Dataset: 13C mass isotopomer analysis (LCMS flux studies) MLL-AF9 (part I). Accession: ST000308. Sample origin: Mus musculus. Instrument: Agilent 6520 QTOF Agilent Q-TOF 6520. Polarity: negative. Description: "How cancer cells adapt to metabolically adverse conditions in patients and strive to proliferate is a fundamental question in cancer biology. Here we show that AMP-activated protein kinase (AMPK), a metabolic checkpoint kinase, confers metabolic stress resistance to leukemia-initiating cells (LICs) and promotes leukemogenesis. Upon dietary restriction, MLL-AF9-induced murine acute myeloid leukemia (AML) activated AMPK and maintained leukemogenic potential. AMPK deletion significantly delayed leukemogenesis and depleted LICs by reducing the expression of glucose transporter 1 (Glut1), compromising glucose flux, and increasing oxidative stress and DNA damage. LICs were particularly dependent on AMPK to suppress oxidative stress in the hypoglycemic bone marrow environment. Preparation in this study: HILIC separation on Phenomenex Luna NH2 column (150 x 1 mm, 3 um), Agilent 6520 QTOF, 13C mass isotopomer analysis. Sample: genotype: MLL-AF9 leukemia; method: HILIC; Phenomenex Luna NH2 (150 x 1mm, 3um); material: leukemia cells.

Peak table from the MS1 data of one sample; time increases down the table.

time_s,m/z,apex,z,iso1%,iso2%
1716,861.222,3.2e3,1,81,88
1716,779.556,2.7e3,-,-,-
1716,652.136,2.3e3,-,-,-
1716,805.569,2.0e3,-,-,-
1716,257.924,1.8e3,-,-,-
1716,208.934,1.4e3,-,-,-
1716,803.564,1.4e3,-,-,-
1717,650.137,4.5e3,-,-,-
1717,581.074,4.2e3,-,-,-
1717,593.131,2.0e3,1,51,-
1717,689.495,1.7e3,-,-,-
1717,470.255,1.6e3,-,-,-
1717,757.501,1.4e3,-,-,-
1718,293.175,2.8e3,-,-,-
1718,591.400,2.3e3,-,-,-
1718,332.914,1.4e3,-,-,-
1718,1047.207,1.3e3,-,-,-
1719,651.138,4.5e3,-,-,-
1719,765.536,2.4e3,1,76,-
1720,780.547,2.6e3,-,-,-
1721,913.242,3.8e3,-,-,-
1721,725.479,2.9e3,-,-,-
1721,617.148,1.9e3,1,56,73
1721,806.569,1.9e3,-,-,-
1721,482.253,1.7e3,-,-,-
1721,371.241,1.4e3,-,-,-
1722,261.055,1.8e3,-,-,-
1722,471.258,1.3e3,-,-,-
1723,847.630,4.0e3,-,-,-
1723,392.290,2.8e3,-,-,-
1723,915.243,2.0e3,-,-,-
1723,830.577,1.3e3,-,-,-
1724,701.172,1.6e3,-,-,-
1724,329.092,1.5e3,-,-,-
1725,720.219,3.1e3,1,47,-
1725,703.519,1.7e3,-,-,-
1725,823.581,1.5e3,-,-,-
1726,828.599,1.4e3,-,-,-
1726,726.487,1.4e3,-,-,-
1726,195.032,1.3e3,-,-,-
1727,722.199,2.3e3,-,-,-
1727,803.581,1.5e3,-,-,-
1728,719.217,5.3e3,-,-,-
1728,702.514,2.1e3,-,-,-
1728,331.102,1.7e3,-,-,-
1728,821.592,1.5e3,-,-,-
1728,794.307,1.4e3,-,-,-
1728,565.228,1.4e3,-,-,-
1728,737.203,1.3e3,-,-,-
1729,700.174,5.8e3,-,-,-
1729,723.191,1.6e3,1,58,-
1731,807.235,1.3e3,-,-,-
1732,816.571,1.4e3,-,-,-
1732,312.170,1.2e3,-,-,-
1734,713.195,5.3e3,-,-,-
1734,862.613,2.5e3,-,-,-
1734,274.051,2.0e3,-,-,-
1734,830.574,1.5e3,-,-,-
1734,662.527,1.3e3,-,-,-
1734,121.030,1.3e3,-,-,-
1734,973.218,1.3e3,-,-,-
1735,676.497,2.6e3,-,-,-
1735,446.237,2.3e3,-,-,-
1735,871.691,1.3e3,-,-,-
1736,674.253,1.9e3,-,-,-
1736,330.079,1.8e3,-,-,-
1736,677.490,1.7e3,-,-,-
1736,742.532,1.6e3,-,-,-
1736,312.908,1.5e3,-,-,-
1736,1045.209,1.3e3,1,82,100
1736,359.120,1.3e3,-,-,-
1737,447.231,1.4e3,-,-,-
1737,372.133,1.3e3,-,-,-
1738,444.240,5.0e3,-,-,-
1738,502.100,3.6e3,-,-,-
1738,523.108,3.0e3,-,-,-
1738,775.545,2.5e3,-,-,-
1738,271.156,2.1e3,-,-,-
1738,467.133,1.7e3,-,-,-
1738,850.639,1.5e3,-,-,-
1738,248.044,1.4e3,-,-,-
1739,417.321,5.3e3,-,-,-
1739,659.517,1.9e3,-,-,-
1739,703.519,1.5e3,-,-,-
1739,389.117,1.2e3,-,-,-
1740,59.014,3.7e3,-,-,-
1740,673.249,2.7e3,-,-,-
1740,771.539,2.0e3,-,-,-
1740,261.058,1.9e3,-,-,-
1740,733.217,1.6e3,-,-,-
1740,259.921,1.4e3,-,-,-
1740,567.221,1.3e3,-,-,-
1741,921.191,2.0e3,1,76,-
1741,751.464,1.8e3,-,-,-
1741,423.092,1.7e3,-,-,-
1742,770.547,4.1e3,-,-,-
1742,830.581,1.5e3,-,-,-
1742,418.324,1.4e3,-,-,-
1742,981.155,1.3e3,-,-,-
1743,847.643,3.6e3,-,-,-
1743,633.482,2.7e3,-,-,-
1743,617.420,2.0e3,-,-,-
1743,605.454,1.9e3,1,48,-
1743,703.515,1.5e3,-,-,-
1743,662.521,1.4e3,-,-,-
1743,829.951,1.4e3,1,79,-
1743,593.408,1.4e3,-,-,-
1744,697.479,2.9e3,-,-,-
1744,726.487,1.7e3,-,-,-
1744,826.561,1.6e3,-,-,-
1744,561.315,1.4e3,-,-,-
1744,227.200,1.3e3,-,-,-
1744,260.919,1.3e3,-,-,-
1745,339.199,1.9e3,-,-,-
1745,257.922,1.5e3,-,-,-
1745,691.493,1.3e3,-,-,-
1745,265.147,1.3e3,-,-,-
1746,327.030,5.7e3,-,-,-
1746,915.586,3.7e3,-,-,-
1746,725.492,3.0e3,1,43,-
1746,923.190,1.8e3,-,-,-
1746,687.525,1.4e3,-,-,-
1746,685.499,1.3e3,-,-,-
1747,769.194,4.9e3,1,58,88
1747,725.499,3.1e3,1,41,-
1747,849.642,2.3e3,-,-,-
1747,593.132,1.7e3,-,-,-
1748,764.556,3.5e3,-,-,-
1748,878.603,1.8e3,-,-,-
1749,1027.196,5.5e3,-,-,-
1749,345.086,3.1e3,-,-,-
1749,598.538,1.5e3,-,-,-
1749,176.044,1.3e3,-,-,-
1750,678.473,4.2e3,1,64,-
1750,677.489,1.9e3,-,-,-
1751,971.228,4.8e3,-,-,-
1751,1029.195,4.7e3,1,64,-
1751,914.243,2.6e3,-,-,-
1752,834.285,1.7e3,-,-,-
1752,1025.361,1.3e3,-,-,-
1752,682.485,1.3e3,-,-,-
1753,773.178,3.3e3,-,-,-
1753,680.472,2.7e3,-,-,-
1754,1028.199,4.2e3,-,-,-
1754,972.228,1.8e3,-,-,-
1755,841.563,2.4e3,-,-,-
1755,659.527,2.1e3,-,-,-
1755,681.484,1.8e3,-,-,-
1755,677.494,1.7e3,-,-,-
1755,845.589,1.7e3,-,-,-
1755,197.807,1.5e3,-,-,-
1756,774.175,2.0e3,-,-,-
1757,1031.196,2.0e3,-,-,-
1757,981.277,1.8e3,1,72,87
1757,504.097,1.7e3,-,-,-
1758,873.590,1.4e3,-,-,-
1759,466.124,2.6e3,-,-,-
1759,347.086,1.4e3,-,-,-
1760,466.174,1.7e3,-,-,-
1760,643.433,1.7e3,-,-,-
1762,289.058,2.5e3,-,-,-
1763,585.529,3.2e3,-,-,-
1763,869.584,1.8e3,-,-,-
1763,739.205,1.6e3,-,-,-
1763,593.130,1.5e3,-,-,-
1763,339.200,1.4e3,-,-,-
1765,844.587,2.3e3,-,-,-
1765,738.210,1.7e3,-,-,-
1765,921.524,1.4e3,-,-,-
1766,774.157,1.9e3,-,-,-
1766,850.633,1.3e3,-,-,-
1766,407.153,1.3e3,-,-,-
1767,785.245,2.7e3,-,-,-
1767,846.625,1.9e3,-,-,-
1767,997.016,1.9e3,-,-,-
1767,739.209,1.7e3,-,-,-
1769,572.480,3.9e3,-,-,-
1769,780.550,1.9e3,-,-,-
1770,261.054,1.6e3,-,-,-
1771,784.248,2.6e3,-,-,-
1771,603.296,1.7e3,1,47,56
1771,274.051,1.6e3,-,-,-
1771,407.158,1.4e3,-,-,-
1771,605.453,1.3e3,-,-,-
1772,867.578,4.2e3,1,53,-
1772,519.266,1.7e3,-,-,-
1772,870.578,1.4e3,-,-,-
1773,737.210,2.4e3,-,-,-
1773,121.029,1.3e3,-,-,-
1774,783.246,3.7e3,-,-,-
1774,588.534,2.2e3,-,-,-
1774,211.078,1.3e3,-,-,-
1775,786.246,1.6e3,-,-,-
1775,271.155,1.5e3,-,-,-
1776,467.132,1.3e3,1,46,-
1776,407.154,1.3e3,-,-,-
1777,565.226,1.6e3,-,-,-
1777,329.286,1.3e3,-,-,-
1777,751.458,1.2e3,-,-,-
1779,359.116,1.6e3,-,-,-
